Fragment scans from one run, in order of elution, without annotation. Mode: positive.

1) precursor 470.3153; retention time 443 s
m/e = 81.069,89.060,177.110,237.227,239.241,283.262,284.269,285.266,337.268,340.714,377.216,397.258,453.326,470.318
RelativeIntensity = 4.0,20.1,6.3,4.4,8.9,100.0,23.8,4.7,4.0,4.0,3.8,4.6,6.2,33.3

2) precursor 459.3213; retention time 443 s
m/e = 87.046,89.061,95.086,111.115,133.087,165.090,175.099,177.114,221.141,239.239,283.263,284.269,441.333,457.347
RelativeIntensity = 3.7,21.8,5.2,4.5,32.1,10.6,3.9,14.2,5.0,6.9,100.0,13.2,3.7,24.4

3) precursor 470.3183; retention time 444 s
m/e = 85.099,89.062,215.062,221.136,239.239,283.264,284.266,397.257,398.256,419.224,453.324,467.303,468.293,470.319
RelativeIntensity = 4.2,18.4,3.5,6.6,7.6,100.0,17.5,3.5,4.1,5.1,4.5,4.3,3.9,31.4

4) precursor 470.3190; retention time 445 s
m/e = 95.087,177.121,178.117,220.758,239.235,283.226,283.264,284.266,285.266,290.892,467.306,467.346,468.327,470.316
RelativeIntensity = 6.3,8.8,12.7,8.0,15.1,6.5,100.0,28.2,7.6,7.8,8.0,7.2,13.1,49.1

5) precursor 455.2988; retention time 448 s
m/e = 85.104,111.116,123.123,155.100,167.180,191.177,204.183,218.203,231.107,283.258,409.342,437.339,453.308,455.298
RelativeIntensity = 5.5,5.6,6.0,6.4,6.4,5.6,7.7,6.0,5.6,12.7,7.4,13.5,15.2,100.0

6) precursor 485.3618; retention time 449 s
m/e = 95.084,133.082,155.110,157.126,225.177,245.234,283.263,335.200,336.254,336.327,382.354,437.337,449.371,485.357
RelativeIntensity = 5.7,5.0,4.1,4.8,5.1,3.6,5.3,3.3,4.4,7.1,3.2,5.0,3.5,100.0

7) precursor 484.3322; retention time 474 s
m/e = 101.090,139.153,171.141,215.097,227.198,235.110,277.113,283.276,311.239,311.295,312.299,377.218,481.356,482.353
RelativeIntensity = 7.7,8.7,8.2,7.5,20.3,9.4,8.2,9.7,10.9,100.0,39.5,9.4,31.0,24.9

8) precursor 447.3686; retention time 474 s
m/e = 95.086,135.122,149.097,165.093,166.094,199.169,283.262,297.276,297.309,298.286,299.281,427.353,428.366,445.242
RelativeIntensity = 7.1,9.2,11.2,16.9,7.1,7.0,10.2,100.0,7.7,22.9,8.6,13.1,13.0,9.2

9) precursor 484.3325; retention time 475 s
m/e = 89.059,133.085,135.120,136.120,188.106,221.146,227.199,267.270,311.296,312.302,313.305,481.352,482.349,482.383
RelativeIntensity = 11.7,5.3,4.2,4.1,9.2,4.2,5.8,8.8,100.0,14.7,5.5,16.9,7.3,5.3

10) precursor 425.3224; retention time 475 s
m/e = 87.046,134.107,165.091,176.138,177.108,177.168,203.142,226.151,227.178,231.177,285.265,307.259,329.230,425.328
RelativeIntensity = 7.3,8.6,11.8,7.3,8.1,11.1,7.8,9.6,9.3,9.1,14.6,7.8,8.3,100.0

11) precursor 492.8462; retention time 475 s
m/e = 87.043,89.059,133.087,143.102,171.140,177.111,199.124,199.169,227.201,283.268,297.279,311.295,312.299,313.300
RelativeIntensity = 3.8,9.3,15.3,3.3,12.4,12.3,4.1,15.7,12.9,3.3,16.9,100.0,17.4,3.1

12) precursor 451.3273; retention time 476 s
m/e = 89.062,98.983,133.086,134.088,171.137,177.112,183.174,199.128,221.143,227.203,228.204,310.996,311.294,312.302
RelativeIntensity = 37.2,12.5,30.9,14.1,12.6,26.9,10.5,8.0,11.4,17.1,8.1,6.5,100.0,13.2

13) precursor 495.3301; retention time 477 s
m/e = 83.084,87.045,89.060,133.085,155.105,171.143,177.112,227.202,267.266,283.260,298.284,311.294,312.298,495.323
RelativeIntensity = 5.7,5.4,26.1,15.0,7.7,12.3,13.5,8.6,8.5,6.5,6.2,100.0,34.3,80.1

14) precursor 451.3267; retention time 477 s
m/e = 83.089,89.060,95.089,97.103,98.983,113.102,133.088,171.139,177.115,199.123,228.201,267.269,311.300,312.294
RelativeIntensity = 12.3,30.2,11.5,11.1,8.6,8.0,16.4,8.8,40.7,13.5,8.8,19.1,100.0,12.5

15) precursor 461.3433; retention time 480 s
m/e = 89.058,109.100,133.087,137.133,199.134,283.221,283.264,284.267,285.265,311.102,311.296,312.293,443.363,459.278
RelativeIntensity = 2.7,3.7,7.5,2.3,4.6,2.7,100.0,22.6,1.9,1.9,27.0,9.5,2.6,2.8

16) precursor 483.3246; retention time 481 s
m/e = 131.089,134.114,175.145,177.092,188.096,227.139,227.191,283.263,289.282,311.222,313.273,480.349,481.352,483.330
RelativeIntensity = 2.1,2.6,2.7,3.3,5.7,2.3,2.3,2.4,2.1,3.4,2.7,2.1,12.9,100.0

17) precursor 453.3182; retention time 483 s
m/e = 95.075,96.090,119.083,123.116,124.121,149.059,191.089,208.216,243.057,247.213,311.294,410.381,451.235,451.280
RelativeIntensity = 17.0,11.8,11.3,15.1,14.2,10.8,15.6,13.7,13.7,15.1,100.0,11.8,20.3,15.6

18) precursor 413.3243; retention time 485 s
m/e = 85.098,86.062,95.079,119.086,147.115,149.032,199.133,299.263,309.262,311.295,312.297,395.283,411.370,413.330
RelativeIntensity = 9.4,7.3,6.9,6.9,6.9,6.4,6.4,6.4,8.1,100.0,13.5,8.3,9.9,33.0

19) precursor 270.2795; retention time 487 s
m/e = 97.103,107.089,116.027,236.216,257.148,270.276
RelativeIntensity = 6.7,9.1,6.9,7.6,6.2,100.0

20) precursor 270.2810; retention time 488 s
m/e = 83.086,97.100,147.120,197.212,270.280
RelativeIntensity = 13.2,7.9,4.2,5.8,100.0

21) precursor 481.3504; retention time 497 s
m/e = 81.073,87.043,195.129,200.188,255.126,311.297,312.299,313.294,315.236,387.761,461.241,461.394,479.330,481.350
RelativeIntensity = 3.2,3.7,3.0,3.0,2.5,49.7,16.3,4.2,2.4,2.9,2.7,3.5,7.2,100.0

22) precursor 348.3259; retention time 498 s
m/e = 81.071,86.096,123.116,149.129,169.105,171.136,199.125,207.122,209.135,222.223,263.233,292.265,307.729,348.329
RelativeIntensity = 3.2,3.0,4.3,4.0,3.0,3.2,3.0,3.5,4.7,2.8,4.1,3.6,3.8,100.0

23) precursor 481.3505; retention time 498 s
m/e = 87.050,137.058,139.149,238.186,283.265,284.264,301.260,311.294,312.298,328.310,333.304,461.305,479.346,481.351
RelativeIntensity = 3.3,3.2,2.1,2.5,7.0,2.2,4.1,9.3,5.9,2.4,2.2,2.4,4.1,100.0

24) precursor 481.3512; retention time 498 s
m/e = 94.073,107.084,111.120,121.102,283.259,303.304,311.297,312.304,313.319,316.137,368.845,398.167,479.336,481.352
RelativeIntensity = 2.2,3.6,3.6,1.9,6.3,2.3,6.3,7.2,3.2,2.1,3.0,1.9,3.4,100.0

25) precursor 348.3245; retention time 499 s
m/e = 96.074,112.075,123.087,123.120,169.035,182.148,223.191,241.133,279.251,283.263,320.262,329.298
RelativeIntensity = 41.9,100.0,48.4,29.0,53.2,30.6,46.8,37.1,29.0,32.3,32.3,45.2

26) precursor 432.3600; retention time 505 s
m/e = 83.087,98.984,109.101,151.078,152.082,164.081,165.096,189.095,191.110,192.110,267.180,311.292,393.301,432.362
RelativeIntensity = 9.3,44.9,13.3,16.8,12.8,15.0,14.6,17.6,100.0,21.0,10.0,21.5,13.5,55.4

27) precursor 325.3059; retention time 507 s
m/e = 98.104,117.070,168.094,171.122,183.116,201.157,213.164,227.152,228.999,241.182,256.265,258.222,284.294,285.296
RelativeIntensity = 9.3,11.0,8.4,13.1,6.4,12.2,7.0,8.7,5.8,10.2,6.4,7.0,100.0,25.3

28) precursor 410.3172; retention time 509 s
m/e = 81.072,109.101,149.135,150.068,151.077,177.166,191.108,203.111,206.133,217.118,291.309,349.346,408.310,410.320
RelativeIntensity = 14.6,19.3,14.6,12.7,99.6,10.7,52.1,11.2,18.0,10.3,23.4,11.4,13.7,100.0

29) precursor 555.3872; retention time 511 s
m/e = 133.088,171.120,176.150,177.116,227.201,271.117,291.212,311.293,535.467,536.456,552.427,552.483,553.411,555.387
RelativeIntensity = 1.2,0.7,0.8,1.0,1.0,0.7,0.9,0.7,1.4,1.0,0.9,0.7,4.3,100.0

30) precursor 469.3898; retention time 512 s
m/e = 81.071,95.086,99.042,101.058,124.125,151.146,156.096,162.133,296.872,381.331,429.823,448.350,467.336,469.386
RelativeIntensity = 1.9,2.5,1.6,1.7,3.4,1.7,1.9,2.1,2.8,1.9,1.7,1.9,56.1,100.0

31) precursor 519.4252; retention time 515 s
m/e = 103.078,151.077,165.089,171.136,172.135,197.114,199.130,199.171,283.259,311.230,311.296,312.299,313.296,517.341
RelativeIntensity = 3.4,3.1,4.5,12.9,2.9,3.2,5.3,2.6,2.5,4.1,100.0,23.5,2.7,2.4

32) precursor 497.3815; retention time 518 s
m/e = 97.103,98.984,111.115,125.134,132.084,137.133,160.076,161.081,177.100,283.262,312.291,317.321,318.326,497.382
RelativeIntensity = 3.3,4.2,2.9,2.0,2.6,1.7,40.7,2.7,4.5,3.8,2.2,2.1,2.6,100.0

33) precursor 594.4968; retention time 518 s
m/e = 123.118,199.169,227.202,310.314,311.292,312.299,339.327,340.329,417.373,577.471,578.478,591.429,592.409,594.496
RelativeIntensity = 4.3,4.0,6.1,8.3,13.6,7.9,100.0,36.4,3.7,21.8,4.3,5.9,6.5,24.6

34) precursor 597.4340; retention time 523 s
m/e = 339.327,597.434
RelativeIntensity = 0.6,100.0

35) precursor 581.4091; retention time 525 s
m/e = 137.096,165.092,166.094,199.169,205.120,227.203,228.205,311.290,312.300,339.329,340.333,429.372,578.486,581.408
RelativeIntensity = 3.5,100.0,12.0,6.2,5.4,3.3,3.5,4.7,4.6,4.3,9.1,6.2,4.1,3.8

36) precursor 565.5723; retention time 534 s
m/e = 165.087,227.204,280.892,282.280,283.279,299.309,300.310,309.333,310.308,311.308,328.345,339.328,563.374,563.460
RelativeIntensity = 11.8,12.5,7.1,100.0,12.0,18.5,8.8,12.5,65.9,12.9,7.1,6.4,9.9,7.3

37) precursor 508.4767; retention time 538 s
m/e = 118.100,178.115,203.108,227.202,228.201,236.244,254.250,254.268,283.259,285.256,327.201,472.523,506.336,508.470
RelativeIntensity = 11.1,8.6,7.9,100.0,30.8,8.9,9.8,12.7,9.2,8.6,8.3,8.9,8.9,9.8

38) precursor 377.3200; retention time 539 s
m/e = 121.101,125.134,145.106,157.103,197.144,211.149,227.200,227.219,251.196,252.180,293.229,354.135,375.336,377.323
RelativeIntensity = 7.3,21.5,8.9,11.7,8.9,10.1,9.2,10.3,15.1,17.2,10.1,7.3,7.3,100.0

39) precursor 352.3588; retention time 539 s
m/e = 81.070,125.135,185.137,219.892,350.362,352.360
RelativeIntensity = 5.4,5.4,5.4,9.0,7.6,100.0

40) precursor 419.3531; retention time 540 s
m/e = 125.063,149.027,153.056,159.086,159.120,175.115,177.137,199.172,227.205,291.142,351.310,399.294,417.323,419.348
RelativeIntensity = 12.8,4.6,100.0,5.8,4.1,4.1,4.0,4.1,12.5,4.2,3.8,3.7,4.8,85.9

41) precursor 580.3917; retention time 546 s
m/e = 147.120,177.109,186.126,215.146,227.203,228.206,243.087,255.234,261.188,282.276,339.248,343.207,577.441,580.390
RelativeIntensity = 15.8,12.1,14.8,11.7,44.0,22.5,11.7,40.6,18.5,13.1,12.1,11.7,11.4,100.0

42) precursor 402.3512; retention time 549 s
m/e = 107.053,136.050,137.060,137.098,138.069,139.073,150.087,151.073,163.078,177.091,300.164,374.338,387.327,402.350
RelativeIntensity = 9.6,6.6,63.9,5.3,15.0,4.5,15.4,9.0,6.8,47.5,5.9,7.8,4.5,100.0

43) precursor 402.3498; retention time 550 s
m/e = 109.066,121.062,123.043,136.051,137.060,138.068,139.073,150.065,177.091,178.094,191.106,227.006,227.201,402.348
RelativeIntensity = 2.6,2.9,5.0,10.2,32.5,9.4,2.9,4.5,20.0,5.5,2.2,1.9,6.5,100.0

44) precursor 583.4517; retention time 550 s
m/e = 165.088,245.938,255.239,283.245,310.210,345.371,353.215,403.346,558.020,580.392,580.897,581.387,581.439,583.454
RelativeIntensity = 4.3,3.0,4.9,3.3,3.2,3.6,2.8,3.1,8.3,4.7,2.9,4.7,85.1,100.0

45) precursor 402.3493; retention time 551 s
m/e = 110.072,121.066,135.081,136.052,137.061,138.067,150.067,151.074,163.074,177.093,191.108,227.200,400.369,402.350
RelativeIntensity = 1.6,1.6,1.7,3.5,20.8,13.4,3.1,2.1,2.9,17.0,3.8,1.5,3.2,100.0

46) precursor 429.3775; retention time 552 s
m/e = 149.097,151.076,163.111,165.092,166.097,167.072,175.109,177.091,187.112,191.108,205.123,207.102,219.138,429.373
RelativeIntensity = 5.4,4.5,10.8,62.9,6.2,9.4,3.3,5.9,3.3,7.2,10.2,3.7,4.4,100.0

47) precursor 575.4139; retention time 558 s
m/e = 106.063,197.119,199.133,199.169,209.056,227.201,228.205,255.207,255.228,257.231,283.266,475.361,558.352,573.370
RelativeIntensity = 4.6,16.1,8.8,4.2,4.4,100.0,19.2,4.6,7.4,4.6,9.3,7.9,4.2,7.7

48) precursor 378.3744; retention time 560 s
m/e = 83.075,121.104,125.133,177.112,211.126,212.150,227.211,245.222,251.184,253.176,254.190,272.993,361.329,378.376
RelativeIntensity = 3.5,3.4,9.4,2.8,3.1,6.1,5.2,2.7,5.7,5.2,3.3,4.7,4.3,100.0

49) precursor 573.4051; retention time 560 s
m/e = 125.099,197.117,199.134,219.039,227.201,228.208,230.078,255.233,258.224,309.341,397.294,520.347,570.481,571.422
RelativeIntensity = 5.9,14.2,29.5,8.3,100.0,14.8,4.7,13.2,4.5,5.4,7.6,4.7,5.7,9.7

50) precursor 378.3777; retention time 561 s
m/e = 137.135,139.044,157.102,159.117,197.138,206.958,225.096,227.206,228.192,333.242,378.372
RelativeIntensity = 6.0,3.8,4.7,6.4,7.6,9.6,8.7,4.4,4.9,4.7,100.0

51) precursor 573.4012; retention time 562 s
m/e = 133.096,141.063,153.094,172.148,197.119,199.136,199.178,227.201,228.205,297.317,348.247,399.327,571.420,573.399
RelativeIntensity = 3.4,3.6,6.0,5.0,17.4,30.3,5.2,100.0,5.3,3.6,4.5,6.0,6.1,4.6

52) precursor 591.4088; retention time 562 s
m/e = 115.074,117.091,135.104,176.074,199.130,199.163,215.127,227.201,233.171,255.246,348.245,408.391,589.356,589.429
RelativeIntensity = 10.7,14.1,11.7,37.8,13.1,15.1,26.5,100.0,11.3,13.7,10.7,12.0,18.2,15.5

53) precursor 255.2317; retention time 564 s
m/e = 85.103,184.130,255.230
RelativeIntensity = 6.9,9.4,100.0

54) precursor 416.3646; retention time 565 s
m/e = 123.083,125.059,150.068,151.076,152.081,153.091,159.081,163.118,177.092,191.107,205.122,219.140,401.352,416.364
RelativeIntensity = 6.0,3.2,17.2,82.6,7.3,3.3,2.8,3.1,8.9,21.2,5.0,6.1,3.7,100.0

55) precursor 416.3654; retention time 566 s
m/e = 123.078,135.083,150.067,151.076,152.083,153.084,164.086,177.092,191.108,192.102,205.126,220.151,398.366,416.365
RelativeIntensity = 1.8,1.9,9.8,67.4,4.8,4.4,2.8,6.8,9.2,1.7,5.5,2.6,1.7,100.0

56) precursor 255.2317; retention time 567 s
m/e = 79.055,255.233
RelativeIntensity = 5.9,100.0

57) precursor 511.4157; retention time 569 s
m/e = 85.103,228.205,228.229,242.249,245.118,252.272,256.271,270.281,271.285,288.292,494.503,495.499,509.415,511.409
RelativeIntensity = 25.0,37.2,39.9,33.8,33.1,22.3,23.0,100.0,60.2,34.4,95.9,84.5,31.1,49.3

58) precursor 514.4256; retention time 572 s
m/e = 98.060,165.092,166.096,203.102,242.253,270.277,284.293,428.368,494.490,495.494,511.410,512.426,512.504,514.424
RelativeIntensity = 64.4,100.0,13.0,13.7,6.6,6.5,7.2,6.5,21.9,9.2,17.0,8.3,31.2,32.2

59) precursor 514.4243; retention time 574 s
m/e = 98.060,99.064,165.092,166.096,191.106,205.123,429.375,430.374,494.495,495.510,511.417,512.413,512.503,514.427
RelativeIntensity = 62.5,5.3,100.0,21.9,3.5,3.9,8.6,5.4,14.4,8.5,5.2,6.4,21.2,79.4

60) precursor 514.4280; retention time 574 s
m/e = 95.086,98.061,165.092,166.094,203.110,228.234,428.384,429.376,494.500,511.352,511.416,512.409,512.509,514.425
RelativeIntensity = 4.9,54.1,100.0,8.9,4.5,4.9,4.5,5.1,9.9,4.0,5.4,8.7,7.8,72.1

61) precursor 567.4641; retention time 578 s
m/e = 170.153,266.284,282.278,284.296,285.300,302.298,310.312,326.296,534.530,552.538,553.541,564.519,565.576,567.461
RelativeIntensity = 9.9,24.0,17.7,100.0,17.5,9.5,20.8,19.6,29.1,92.2,31.6,10.1,13.7,77.9

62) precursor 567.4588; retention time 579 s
m/e = 97.104,133.105,254.281,266.282,284.296,286.279,302.286,310.318,326.305,534.522,552.532,553.535,565.396,567.459
RelativeIntensity = 9.3,9.8,20.6,16.3,96.3,10.0,13.5,17.8,16.7,38.8,100.0,18.7,10.0,53.8

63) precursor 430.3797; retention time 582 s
m/e = 136.088,137.094,149.096,163.113,164.084,165.091,166.096,167.071,175.110,177.093,191.105,205.123,219.138,430.379
RelativeIntensity = 4.4,5.4,4.9,10.5,15.4,98.3,10.2,3.0,4.6,6.1,7.2,15.4,3.8,100.0

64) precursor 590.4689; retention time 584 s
m/e = 193.979,199.167,227.202,228.203,255.234,256.237,283.264,311.288,385.220,475.311,587.418,588.063,588.398,588.554
RelativeIntensity = 2.8,3.6,91.4,18.4,100.0,25.2,11.6,3.5,4.0,4.7,2.9,4.2,4.0,3.2

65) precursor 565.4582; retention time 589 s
m/e = 137.104,138.139,207.203,251.232,280.256,282.278,300.280,310.309,311.311,326.273,343.228,439.319,563.360,563.508
RelativeIntensity = 25.7,22.1,19.1,21.3,19.9,100.0,19.1,41.9,18.4,31.6,20.6,18.4,64.7,34.6

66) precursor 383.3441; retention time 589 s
m/e = 121.102,159.113,186.058,187.122,199.125,203.183,259.246,268.194,307.232,313.286,338.341,383.344
RelativeIntensity = 10.9,5.4,9.2,25.9,5.4,5.8,10.2,5.8,7.5,8.2,11.9,100.0

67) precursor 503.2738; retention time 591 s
m/e = 187.147,199.179,284.262,312.300,375.358,411.259,432.346,485.343,500.453,501.382
RelativeIntensity = 34.0,70.0,50.0,38.0,42.0,36.0,50.0,34.0,38.0,100.0

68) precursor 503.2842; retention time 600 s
m/e = 457.277,503.287
RelativeIntensity = 17.8,100.0

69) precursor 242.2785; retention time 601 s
m/e = 91.716,169.199
RelativeIntensity = 100.0,50.0

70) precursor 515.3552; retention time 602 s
m/e = 179.107,205.124,229.197,275.289,462.143,468.421,511.363,512.506,513.374,513.502
RelativeIntensity = 58.6,72.4,79.3,93.1,89.7,82.8,79.3,68.9,100.0,82.8

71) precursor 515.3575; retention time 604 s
m/e = 106.876,191.018,228.228,310.179,370.258,477.192,512.404,513.430,513.503,515.355
RelativeIntensity = 8.6,9.4,5.1,4.6,7.5,4.6,5.9,7.0,14.2,100.0

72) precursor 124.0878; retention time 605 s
m/e = 83.060,124.087
RelativeIntensity = 3.0,100.0

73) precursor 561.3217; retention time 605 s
m/e = 263.234,310.264,359.216,371.295,387.240,427.358,435.372,515.320,558.457,559.302,559.382,559.459,559.512,561.322
RelativeIntensity = 10.1,6.5,6.0,12.0,8.3,8.3,9.4,20.8,18.4,6.2,100.0,18.4,8.6,97.9

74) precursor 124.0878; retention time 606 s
m/e = 123.082,123.964,124.037,124.088
RelativeIntensity = 4.0,10.6,3.4,100.0

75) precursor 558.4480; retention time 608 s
m/e = 87.045,124.087,151.081,165.091,171.118,195.040,246.146,261.158,293.170,379.251,445.359,503.169,515.312,558.455
RelativeIntensity = 34.0,30.7,12.3,9.9,11.3,19.3,12.3,19.8,11.8,13.7,10.4,9.9,53.8,100.0

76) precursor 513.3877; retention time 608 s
m/e = 123.934,147.038,165.087,239.214,283.183,283.263,444.370,469.326,469.369,495.077,513.390
RelativeIntensity = 16.8,35.5,17.4,11.0,34.2,23.9,16.1,19.4,14.2,14.8,100.0

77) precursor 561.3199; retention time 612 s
m/e = 151.065,158.067,165.090,227.906,234.149,246.147,281.312,411.268,496.306,558.451,559.292,559.385,559.434,561.326
RelativeIntensity = 6.8,6.2,6.4,6.4,6.2,6.2,6.8,10.4,5.5,20.2,6.6,100.0,10.2,73.7

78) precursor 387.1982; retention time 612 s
m/e = 177.159,191.155,318.995,341.199,385.259,387.199
RelativeIntensity = 8.3,9.6,6.9,4.8,26.9,100.0

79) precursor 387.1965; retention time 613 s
m/e = 109.105,283.159,341.194,371.231
RelativeIntensity = 73.3,42.2,44.4,100.0

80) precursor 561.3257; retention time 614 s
m/e = 88.047,182.185,189.074,278.281,288.273,292.157,401.214,457.282,512.445,513.447,558.460,559.283,559.379,559.486
RelativeIntensity = 13.8,11.6,8.9,13.8,11.6,12.0,9.3,12.0,9.8,10.2,34.2,16.4,100.0,9.3

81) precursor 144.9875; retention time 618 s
m/e = 103.957,121.966,131.962
RelativeIntensity = 9.1,100.0,41.9

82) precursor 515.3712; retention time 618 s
m/e = 81.070,86.097,109.026,121.024,165.089,470.320,479.317,508.485,512.365,512.503,513.338,513.373,513.419
RelativeIntensity = 44.2,65.1,90.7,58.1,100.0,41.8,44.2,53.5,51.1,69.8,48.8,55.8,58.1

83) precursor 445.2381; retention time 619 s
m/e = 91.061,341.192,372.355,399.232,400.244,428.325,442.766,442.939,443.290,443.333,445.242
RelativeIntensity = 9.3,8.6,5.8,9.8,6.0,6.0,4.5,4.5,22.4,18.1,100.0

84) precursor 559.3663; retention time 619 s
m/e = 87.042,107.086,144.080,145.092,149.097,165.097,179.168,299.237,337.215,430.398,515.314,516.313,557.247,557.411
RelativeIntensity = 37.7,45.5,23.4,57.1,37.7,100.0,36.4,29.9,27.3,31.2,93.5,27.3,24.7,42.9

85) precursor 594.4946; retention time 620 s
m/e = 162.129,189.114,227.201,428.987,468.411,473.350,571.425,590.266,591.363,591.964,592.383,592.429,592.466
RelativeIntensity = 69.3,46.1,59.0,51.3,61.6,51.3,53.9,41.0,100.0,71.8,87.2,53.9,51.3

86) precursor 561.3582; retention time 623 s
m/e = 124.085,136.061,146.102,165.047,172.141,182.131,220.092,282.284,283.285,309.327,558.458,559.328,559.381,559.522
RelativeIntensity = 7.8,9.5,14.9,9.5,11.1,7.8,9.1,12.5,8.4,8.4,11.5,12.5,100.0,39.2

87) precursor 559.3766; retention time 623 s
m/e = 81.073,135.115,165.089,207.185,265.174,273.129,380.170,457.277,515.321,556.379,557.234,557.402,557.446,559.381
RelativeIntensity = 7.2,6.2,9.0,9.3,12.2,7.2,10.6,15.9,12.2,7.8,7.5,7.2,11.2,100.0

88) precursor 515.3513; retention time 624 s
m/e = 165.087,231.134,295.013,369.223,400.391,411.277,469.315,477.003,513.352,515.358
RelativeIntensity = 5.1,7.9,7.9,5.6,7.3,7.3,12.4,6.2,4.8,100.0

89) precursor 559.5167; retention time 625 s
m/e = 165.093,179.108,189.127,226.094,415.083,457.277,514.766,515.307,518.767,542.380,549.333,556.563,557.153,559.521
RelativeIntensity = 4.4,4.2,9.9,6.7,5.5,5.5,4.9,10.1,7.0,4.8,5.3,4.6,4.4,100.0

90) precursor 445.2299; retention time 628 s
m/e = 135.106,165.083,207.039,276.133,387.193,426.968,430.323,442.438,443.296,443.348
RelativeIntensity = 45.3,23.8,34.5,31.0,20.3,21.4,26.2,33.3,65.5,100.0

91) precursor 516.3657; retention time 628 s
m/e = 165.097,320.144,469.314,513.342,514.451,516.363
RelativeIntensity = 36.6,22.0,40.3,42.7,28.1,100.0

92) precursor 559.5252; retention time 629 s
m/e = 86.082,124.088,125.072,130.087,165.092,277.208,281.248,513.332,515.318,554.006,557.382,557.416,557.474,559.519
RelativeIntensity = 2.7,3.9,2.3,2.1,2.4,3.0,2.0,2.4,5.9,2.0,4.0,2.6,2.8,100.0

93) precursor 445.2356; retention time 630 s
m/e = 199.103,225.032,237.134,341.185,370.344,399.237,442.398,443.291,443.339
RelativeIntensity = 38.0,40.0,54.0,38.0,42.0,100.0,54.0,48.0,46.0

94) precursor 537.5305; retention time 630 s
m/e = 101.069,144.079,158.106,195.049,281.295,282.280,283.285,299.310,311.300,407.438,493.852,496.319,535.464,537.531
RelativeIntensity = 10.1,8.0,7.4,6.2,29.3,100.0,23.1,27.5,7.7,6.5,14.8,5.6,5.6,87.3

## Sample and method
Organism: Homo sapiens
Acquired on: maXis impact HD
Extract: 90% ethanol-water
Material: stool (fecal swab)
Method: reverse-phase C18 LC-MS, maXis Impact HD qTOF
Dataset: American Gut Phase 1 - Metabolomics
Keywords: human, stool, fecal, metabolome
Accession: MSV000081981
